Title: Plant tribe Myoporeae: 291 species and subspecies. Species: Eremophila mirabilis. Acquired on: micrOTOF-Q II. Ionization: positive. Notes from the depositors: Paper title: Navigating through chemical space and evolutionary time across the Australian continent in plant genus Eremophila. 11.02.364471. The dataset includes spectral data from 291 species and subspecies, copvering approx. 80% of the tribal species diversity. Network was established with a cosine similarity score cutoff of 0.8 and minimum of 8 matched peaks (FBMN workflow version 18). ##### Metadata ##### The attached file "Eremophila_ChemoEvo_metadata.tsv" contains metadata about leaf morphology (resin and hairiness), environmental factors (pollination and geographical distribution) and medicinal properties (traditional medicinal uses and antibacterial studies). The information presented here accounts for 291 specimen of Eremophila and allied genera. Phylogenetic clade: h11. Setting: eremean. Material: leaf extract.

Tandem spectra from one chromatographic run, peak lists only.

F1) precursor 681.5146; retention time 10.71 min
277.252,4% 287.237,5% 305.248,59% 306.250,14% 323.258,100% 324.261,23%

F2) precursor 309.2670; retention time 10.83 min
67.054,26% 69.068,20% 79.052,20% 81.069,95% 83.085,37% 93.070,32% 95.085,98% 107.087,42% 109.101,100% 121.101,53% 123.117,52% 135.117,37% 137.132,15% 149.131,24%

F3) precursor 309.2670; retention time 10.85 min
67.054,27% 69.070,34% 79.055,15% 81.070,83% 83.086,25% 93.070,30% 95.086,100% 97.101,18% 107.085,42% 109.101,84% 121.101,39% 123.116,36% 135.117,32% 149.133,30%

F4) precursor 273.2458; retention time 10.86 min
67.055,25% 69.069,22% 79.058,22% 81.068,75% 93.069,57% 95.086,100% 107.086,46% 109.102,47% 119.086,25% 121.100,49% 135.115,50% 149.130,23% 161.135,27% 163.151,23%

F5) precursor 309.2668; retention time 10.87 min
67.054,26% 69.070,32% 79.054,13% 81.070,80% 83.085,29% 93.070,33% 95.086,100% 97.101,22% 107.086,36% 109.101,75% 121.101,37% 123.117,35% 135.117,37% 149.132,24%

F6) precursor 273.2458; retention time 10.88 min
67.054,20% 69.070,27% 79.055,21% 81.069,75% 93.070,52% 95.085,100% 105.071,27% 107.084,70% 109.101,47% 121.101,61% 123.118,27% 135.118,45% 149.136,21% 163.146,16%

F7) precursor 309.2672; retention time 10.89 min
67.054,32% 69.070,32% 79.054,15% 81.070,76% 83.085,26% 93.070,38% 95.086,100% 97.101,20% 107.086,40% 109.101,74% 121.101,38% 123.117,37% 135.116,36% 149.132,26%

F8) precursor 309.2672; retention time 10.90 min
67.054,29% 69.070,33% 79.054,18% 81.070,82% 83.086,25% 93.070,34% 95.086,100% 97.101,18% 107.085,43% 109.101,78% 121.101,40% 123.117,39% 135.117,38% 149.132,24%

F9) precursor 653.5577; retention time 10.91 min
273.258,13% 291.267,35% 292.273,8% 309.280,100% 310.281,21%

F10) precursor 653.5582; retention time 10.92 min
273.261,10% 291.268,33% 292.272,6% 309.279,100% 310.282,19%

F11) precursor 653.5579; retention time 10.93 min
273.260,11% 291.269,37% 292.272,7% 309.279,100% 310.283,21%

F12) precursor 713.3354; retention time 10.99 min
650.082,5% 677.311,6% 677.413,5% 695.339,100% 696.347,46% 697.394,16%

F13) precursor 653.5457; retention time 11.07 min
81.076,5% 109.099,6% 137.131,7% 149.127,5% 163.146,8% 177.164,7% 273.262,27% 274.261,6% 291.267,52% 292.268,21% 309.279,100% 310.278,20% 311.296,6% 327.294,9%

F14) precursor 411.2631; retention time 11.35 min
81.069,52% 95.085,47% 107.085,44% 109.101,63% 121.105,26% 135.114,28% 137.131,20% 147.120,23% 149.132,37% 159.116,21% 271.236,38% 289.254,75% 393.270,100% 394.270,30%

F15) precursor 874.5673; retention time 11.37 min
393.263,10% 411.273,100% 412.274,25% 413.274,5% 445.232,8% 446.310,22% 447.326,7%

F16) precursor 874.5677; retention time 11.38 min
307.261,5% 393.267,9% 411.274,100% 412.276,26% 413.290,5% 429.280,4% 446.310,24%

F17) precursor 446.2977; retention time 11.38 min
81.071,4% 95.087,5% 109.100,4% 135.119,6% 175.144,4% 271.244,5% 289.253,21% 290.253,5% 307.263,11% 393.264,100% 394.270,18%

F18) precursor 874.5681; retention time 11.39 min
393.262,14% 411.274,100% 412.275,33% 446.309,24% 447.313,8%

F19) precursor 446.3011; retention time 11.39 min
109.101,5% 123.117,9% 133.099,6% 135.115,6% 149.129,6% 189.170,5% 271.240,13% 289.252,22% 290.256,8% 307.269,10% 393.262,100% 394.267,27% 395.264,7% 411.269,5%

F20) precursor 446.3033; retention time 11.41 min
109.099,10% 123.119,8% 135.121,6% 147.117,5% 149.133,8% 161.133,6% 187.147,8% 201.168,5% 271.238,6% 289.256,35% 307.262,9% 393.261,100% 393.406,7% 394.266,22%

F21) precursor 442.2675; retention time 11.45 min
95.087,33% 109.101,41% 123.117,28% 149.132,46% 161.134,36% 175.147,35% 257.228,91% 258.224,37% 267.207,57% 285.218,100% 303.232,28% 361.236,53% 371.221,29% 389.235,74%

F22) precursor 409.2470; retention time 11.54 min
81.069,44% 95.085,100% 107.087,40% 109.101,79% 121.101,65% 123.114,51% 135.117,57% 147.117,28% 149.134,27% 161.132,22% 163.149,35% 269.227,35% 287.238,43% 305.246,49%

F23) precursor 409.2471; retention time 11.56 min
81.069,56% 95.086,97% 107.085,44% 109.101,100% 121.101,69% 123.118,46% 135.116,67% 147.117,44% 149.132,58% 163.148,34% 175.147,39% 269.226,63% 287.237,72% 305.247,73%

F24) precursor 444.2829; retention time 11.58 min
95.085,32% 109.101,27% 121.102,17% 123.116,24% 147.116,17% 163.147,18% 259.244,19% 269.226,64% 270.226,19% 287.237,100% 288.245,21% 305.247,85% 306.248,22% 391.246,63%

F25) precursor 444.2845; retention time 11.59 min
95.086,37% 109.101,42% 121.102,26% 135.116,28% 149.134,23% 163.149,23% 259.240,26% 269.227,70% 287.239,100% 288.240,30% 305.248,97% 306.253,24% 391.248,61% 392.251,22%

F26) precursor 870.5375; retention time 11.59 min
305.248,16% 391.250,31% 392.253,9% 409.259,100% 410.264,21% 411.266,5% 427.271,17% 428.276,6% 444.296,24% 445.296,7%

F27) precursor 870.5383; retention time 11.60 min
305.247,14% 391.249,38% 392.248,10% 409.259,100% 410.261,23% 427.269,20% 428.269,6% 444.294,25% 445.296,9%

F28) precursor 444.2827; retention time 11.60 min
95.086,29% 109.101,35% 121.101,20% 123.118,20% 135.117,16% 149.132,18% 259.245,18% 269.228,65% 270.227,17% 287.237,100% 288.242,18% 305.246,90% 306.250,20% 391.250,60%

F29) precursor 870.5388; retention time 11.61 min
305.246,16% 306.253,4% 391.248,40% 392.249,12% 409.259,100% 410.262,28% 427.270,17% 428.270,8% 444.295,31% 445.297,8%

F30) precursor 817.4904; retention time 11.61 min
269.226,10% 287.236,39% 288.240,8% 305.247,39% 306.249,7% 373.229,7% 391.249,100% 392.250,27% 393.252,6% 409.255,10%

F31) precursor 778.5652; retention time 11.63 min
375.238,31% 599.474,27% 656.642,29% 742.512,36% 742.578,33% 743.595,24% 760.587,100% 761.585,78% 768.411,36%

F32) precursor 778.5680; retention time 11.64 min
137.092,24% 223.122,28% 742.598,28% 743.476,29% 743.536,25% 750.981,27% 760.577,100% 761.561,36%

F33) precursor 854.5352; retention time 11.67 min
271.242,23% 287.237,12% 305.246,57% 306.246,13% 375.252,55% 376.260,14% 391.246,82% 392.258,22% 393.262,18% 409.255,100% 410.256,31% 411.272,30% 428.302,23% 444.300,25%

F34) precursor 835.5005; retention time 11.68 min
109.100,7% 141.095,6% 269.226,8% 271.247,17% 287.238,16% 305.245,64% 306.252,15% 363.257,6% 375.247,25% 391.250,100% 392.250,37% 393.268,8% 393.314,7% 409.261,37%

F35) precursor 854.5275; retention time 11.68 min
271.249,26% 305.246,63% 306.247,13% 375.257,31% 376.252,12% 391.251,100% 392.259,16% 393.250,18% 409.261,75% 410.260,16% 411.262,7% 428.299,11% 429.297,6% 444.306,19%

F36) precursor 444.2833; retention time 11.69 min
81.069,19% 95.086,37% 109.102,37% 123.117,19% 135.116,18% 149.135,21% 163.148,19% 249.220,20% 259.240,27% 269.228,49% 287.238,57% 305.250,100% 306.250,27% 391.246,39%

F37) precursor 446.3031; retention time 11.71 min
81.070,31% 95.086,56% 109.100,63% 121.103,27% 123.118,51% 231.206,35% 249.219,100% 269.225,60% 287.237,57% 288.235,28% 305.246,93% 306.251,58% 353.235,51% 391.250,30%

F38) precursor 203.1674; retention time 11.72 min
81.069,15% 93.067,15% 95.088,21% 105.069,100% 106.072,8% 109.100,23% 117.068,8% 119.086,29% 121.102,20% 123.117,10% 131.092,14% 133.101,30% 134.105,9% 147.119,25%

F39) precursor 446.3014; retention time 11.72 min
81.069,26% 95.086,38% 107.087,26% 109.101,53% 123.116,38% 135.117,26% 137.134,27% 231.212,23% 249.221,100% 269.227,30% 287.238,31% 305.247,38% 306.247,33% 353.230,54%

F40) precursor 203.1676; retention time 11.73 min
67.054,11% 69.069,10% 79.053,12% 93.073,11% 95.085,16% 105.070,100% 106.073,16% 109.105,11% 119.086,64% 121.100,10% 133.102,37% 134.106,10% 145.102,10% 147.116,19%

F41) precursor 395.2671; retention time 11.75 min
81.070,64% 83.085,31% 95.085,100% 97.100,21% 107.085,41% 109.101,66% 121.101,50% 123.118,58% 135.117,44% 149.132,45% 163.150,26% 177.163,22% 273.257,34% 291.268,32%

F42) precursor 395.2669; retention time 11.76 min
69.070,25% 81.070,57% 83.085,27% 93.070,28% 95.086,100% 107.085,40% 109.102,74% 121.101,48% 123.116,43% 135.117,55% 149.133,43% 163.148,33% 273.258,32% 291.266,43%

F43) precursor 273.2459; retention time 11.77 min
67.055,33% 79.056,19% 81.069,71% 93.070,63% 95.086,100% 107.085,56% 109.102,63% 119.084,21% 121.101,83% 123.117,35% 135.116,63% 149.133,30% 161.133,21% 177.162,20%

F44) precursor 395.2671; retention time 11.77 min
81.069,68% 83.085,26% 93.070,22% 95.085,100% 107.086,35% 109.101,91% 121.101,56% 123.117,51% 135.116,60% 137.133,24% 149.132,45% 163.148,33% 273.258,36% 291.268,39%

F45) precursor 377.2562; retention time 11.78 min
67.054,36% 69.069,36% 81.070,69% 83.085,21% 93.070,51% 95.085,100% 107.086,79% 109.100,74% 121.101,63% 123.116,37% 135.117,81% 149.133,43% 163.149,24% 273.258,55%

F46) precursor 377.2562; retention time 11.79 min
67.055,23% 69.070,38% 81.070,74% 83.084,24% 93.070,47% 95.087,90% 107.085,66% 109.101,81% 121.100,100% 123.119,31% 135.117,75% 147.119,25% 149.132,49% 273.256,40%

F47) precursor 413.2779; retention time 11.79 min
81.069,69% 95.086,100% 107.086,36% 109.101,94% 121.101,55% 123.117,58% 135.116,60% 137.134,25% 149.132,54% 163.148,44% 177.165,25% 217.196,23% 273.256,72% 291.268,79%

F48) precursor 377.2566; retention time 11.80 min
67.053,30% 69.070,35% 79.053,25% 81.070,76% 93.069,62% 95.086,97% 107.086,81% 109.102,90% 121.101,100% 123.116,59% 135.115,77% 149.134,72% 163.149,36% 273.257,41%

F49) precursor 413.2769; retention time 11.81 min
81.069,58% 93.070,22% 95.086,92% 107.086,33% 109.101,100% 121.101,47% 123.117,57% 135.117,55% 137.132,23% 149.133,57% 163.148,40% 177.163,22% 273.257,62% 291.267,75%

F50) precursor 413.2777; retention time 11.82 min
81.070,66% 83.085,25% 95.086,100% 107.086,36% 109.102,91% 121.101,57% 123.117,65% 135.117,63% 137.133,28% 149.132,62% 163.147,45% 177.163,35% 273.257,78% 291.268,68%

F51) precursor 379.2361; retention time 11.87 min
69.069,25% 81.070,60% 93.069,38% 95.085,100% 107.085,57% 109.100,65% 119.086,26% 121.103,52% 123.117,32% 133.103,28% 135.117,63% 149.133,38% 163.146,22% 273.255,25%

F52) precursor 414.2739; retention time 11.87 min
81.070,65% 83.085,25% 95.085,100% 107.086,39% 109.101,98% 121.101,59% 123.117,55% 135.117,63% 137.132,32% 149.133,65% 163.147,48% 177.164,30% 273.257,65% 291.268,68%

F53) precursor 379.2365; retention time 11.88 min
81.070,40% 93.069,28% 95.085,100% 105.067,26% 107.086,63% 109.100,62% 119.086,22% 121.101,61% 123.117,43% 135.117,63% 147.121,22% 149.131,36% 161.135,34% 163.147,21%

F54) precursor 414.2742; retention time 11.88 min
81.070,63% 83.084,26% 95.085,100% 107.085,31% 109.101,87% 121.101,49% 123.117,53% 135.117,64% 137.132,27% 149.132,66% 163.149,40% 177.163,30% 273.257,55% 291.267,63%

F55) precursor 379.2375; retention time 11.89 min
81.070,36% 83.085,23% 93.070,33% 95.086,100% 107.086,49% 109.102,60% 119.084,28% 121.101,54% 123.117,26% 133.099,27% 135.117,57% 149.132,36% 161.134,31% 163.148,24%

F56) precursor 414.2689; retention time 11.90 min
81.070,65% 83.087,22% 95.085,100% 107.085,37% 109.100,95% 121.101,61% 123.116,58% 135.117,59% 137.132,28% 149.132,70% 163.148,45% 177.164,32% 273.256,62% 291.268,66%

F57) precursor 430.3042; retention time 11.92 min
81.069,58% 95.085,90% 107.085,30% 109.100,79% 121.103,42% 123.117,31% 135.118,44% 137.132,21% 149.132,58% 163.148,47% 177.164,34% 273.257,62% 291.267,100% 292.265,26%

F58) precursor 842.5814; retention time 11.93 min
273.258,14% 274.254,4% 291.264,25% 292.273,8% 377.263,8% 395.283,100% 396.283,25% 397.297,4% 412.319,5% 413.289,20% 414.299,6% 430.316,49% 431.316,14%

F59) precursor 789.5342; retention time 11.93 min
109.100,8% 123.117,8% 135.115,11% 149.138,8% 163.150,11% 177.161,9% 273.257,48% 274.267,18% 291.266,100% 292.272,36% 377.267,18% 377.300,12% 395.277,34% 396.276,11%

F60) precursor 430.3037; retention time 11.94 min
81.070,49% 83.086,22% 95.085,72% 109.100,95% 121.102,43% 123.117,56% 135.116,41% 137.133,26% 149.132,50% 163.149,35% 177.165,34% 273.257,76% 291.269,100% 292.271,22%

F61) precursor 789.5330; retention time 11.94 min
95.084,9% 109.100,8% 123.118,6% 137.133,6% 149.136,8% 163.144,12% 177.167,9% 273.257,50% 274.262,10% 291.268,100% 292.269,24% 377.267,24% 378.266,6% 395.277,25%

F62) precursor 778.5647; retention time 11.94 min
349.191,16% 349.273,33% 430.212,15% 561.979,24% 562.472,17% 734.559,17% 742.585,26% 760.571,100% 761.575,48% 761.653,34% 762.545,22%

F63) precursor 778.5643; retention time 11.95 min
67.056,14% 95.086,9% 332.289,9% 349.276,10% 349.336,9% 702.873,9% 742.548,22% 743.599,14% 744.599,10% 760.568,100% 761.571,27% 761.650,21% 776.655,11%

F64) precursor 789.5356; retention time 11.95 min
95.085,7% 109.104,8% 149.134,9% 163.150,13% 177.162,9% 217.194,8% 273.256,41% 274.256,9% 291.269,100% 292.274,24% 377.267,17% 378.277,9% 395.280,25% 396.283,12%

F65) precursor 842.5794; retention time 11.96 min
273.258,13% 291.269,36% 292.268,7% 377.263,13% 378.274,4% 395.279,100% 396.281,27% 413.292,15% 414.294,4% 430.315,72% 431.321,18% 432.332,4%

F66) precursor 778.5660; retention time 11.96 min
271.254,13% 349.269,25% 392.317,14% 665.071,12% 700.598,12% 742.537,32% 743.557,15% 760.577,100% 761.571,65% 762.557,19% 763.663,12%

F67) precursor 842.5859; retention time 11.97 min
273.262,7% 291.267,29% 292.270,6% 377.264,11% 395.280,100% 395.389,6% 396.288,19% 397.290,4% 413.309,17% 430.318,67% 431.315,18%

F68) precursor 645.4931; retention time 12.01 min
95.085,4% 135.118,6% 161.129,5% 269.228,26% 270.229,6% 287.238,59% 288.240,13% 305.247,100% 306.249,23%

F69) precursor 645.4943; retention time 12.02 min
95.085,5% 173.132,4% 269.226,29% 270.231,8% 287.237,68% 288.240,15% 305.247,100% 306.252,23%

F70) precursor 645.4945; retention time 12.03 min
163.148,4% 213.163,4% 269.225,28% 270.228,7% 287.237,62% 288.237,13% 305.246,100% 306.250,21%

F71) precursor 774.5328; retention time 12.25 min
738.517,34% 738.609,24% 754.348,24% 756.540,100% 757.531,30% 758.551,43% 759.485,28%

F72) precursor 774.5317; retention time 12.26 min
219.187,18% 268.173,17% 271.248,19% 695.563,18% 738.558,34% 739.523,28% 756.543,100% 756.765,17% 757.542,37% 758.641,26%

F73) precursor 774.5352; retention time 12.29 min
311.267,19% 415.242,18% 416.205,20% 567.451,17% 738.494,28% 738.544,37% 739.516,25% 739.632,18% 756.545,100% 757.458,23% 757.532,44%

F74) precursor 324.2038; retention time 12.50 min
69.071,26% 81.070,10% 93.070,11% 95.085,16% 105.022,16% 105.070,44% 109.101,15% 119.086,100% 120.089,10% 121.098,14% 133.101,10% 147.115,36% 161.132,10% 203.180,54%

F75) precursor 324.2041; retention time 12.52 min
69.070,16% 95.090,11% 105.019,29% 105.069,44% 109.104,18% 111.119,7% 119.085,100% 120.088,8% 121.102,9% 133.099,32% 147.116,38% 161.129,8% 203.181,52% 204.182,12%

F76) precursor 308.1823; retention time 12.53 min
69.070,56% 81.069,86% 83.085,33% 93.070,46% 95.086,100% 105.070,69% 107.086,47% 109.101,97% 119.086,93% 121.100,55% 123.116,45% 133.101,36% 135.117,45% 147.118,51%

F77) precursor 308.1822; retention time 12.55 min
67.053,38% 69.071,31% 81.069,72% 93.069,52% 95.085,100% 105.070,81% 107.085,41% 109.101,77% 119.086,86% 121.102,61% 123.116,47% 133.101,42% 135.120,42% 147.117,71%

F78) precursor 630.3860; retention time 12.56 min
119.087,10% 203.181,16% 307.190,100% 308.192,25% 308.267,5% 324.221,8% 430.728,7%

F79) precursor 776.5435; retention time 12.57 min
289.235,34% 307.191,38% 572.217,26% 630.823,29% 740.530,55% 756.517,32% 758.494,32% 758.614,78% 759.569,35% 774.564,100%

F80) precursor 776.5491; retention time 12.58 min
472.204,12% 537.914,15% 695.553,12% 738.498,18% 740.528,21% 741.528,14% 756.551,24% 757.546,31% 758.554,42% 774.551,100% 774.646,38%

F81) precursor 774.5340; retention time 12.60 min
271.243,17% 537.610,17% 694.539,29% 694.605,17% 712.549,17% 730.609,19% 738.523,34% 739.530,27% 756.546,100% 757.523,35% 757.579,33% 757.768,19% 758.561,43% 758.718,20%

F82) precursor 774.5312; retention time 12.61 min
295.237,9% 303.277,10% 391.167,9% 694.521,11% 694.601,10% 696.542,9% 713.572,9% 738.515,22% 738.604,25% 739.527,21% 756.540,100% 757.530,36% 757.662,14% 758.547,11%

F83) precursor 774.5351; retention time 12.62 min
452.295,12% 694.526,23% 712.540,26% 731.542,15% 738.536,61% 739.584,16% 756.531,100% 756.654,28% 757.536,65% 758.539,37% 759.541,17% 769.420,13%

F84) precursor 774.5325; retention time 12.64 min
119.085,8% 267.319,10% 694.528,13% 712.566,8% 714.592,8% 714.665,8% 730.552,9% 738.519,34% 739.535,8% 740.536,9% 756.535,100% 757.538,30% 758.531,20% 758.610,12%

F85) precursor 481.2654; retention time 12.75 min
81.069,58% 95.085,64% 107.085,48% 109.100,97% 121.102,34% 123.115,54% 135.118,55% 149.132,48% 163.147,51% 177.163,36% 203.177,23% 273.257,100% 274.258,26% 377.265,57%

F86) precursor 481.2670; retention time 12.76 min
81.071,32% 95.086,55% 107.087,23% 109.100,100% 121.102,54% 123.116,42% 135.117,45% 137.134,19% 149.132,51% 163.148,45% 177.162,27% 273.258,73% 274.263,21% 377.268,54%

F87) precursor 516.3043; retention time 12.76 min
95.086,42% 109.102,28% 121.102,27% 123.117,39% 135.117,25% 137.137,20% 149.131,47% 163.150,45% 177.168,20% 217.198,25% 273.258,100% 274.261,23% 377.266,82% 378.271,18%

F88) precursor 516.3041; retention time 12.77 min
81.071,26% 95.087,51% 109.101,43% 121.101,28% 123.118,29% 135.118,30% 149.131,31% 163.149,38% 177.166,28% 217.190,22% 273.257,88% 274.260,29% 377.267,100% 378.275,25%

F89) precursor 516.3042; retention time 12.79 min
95.087,28% 107.085,19% 109.100,36% 121.101,25% 123.120,24% 135.117,32% 137.131,17% 149.134,27% 163.148,34% 177.163,24% 273.258,100% 274.258,24% 377.268,86% 378.269,20%

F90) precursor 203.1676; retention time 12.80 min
67.055,49% 79.053,34% 81.069,76% 91.053,49% 93.071,58% 95.087,100% 105.070,85% 107.086,59% 109.101,67% 119.087,62% 121.101,45% 123.113,18% 133.101,45% 147.117,60%

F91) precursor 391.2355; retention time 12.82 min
81.070,8% 93.070,17% 95.085,11% 107.086,8% 109.101,8% 119.085,10% 121.101,9% 133.100,9% 135.115,6% 147.116,9% 173.134,6% 269.226,6% 376.259,100% 377.264,12%
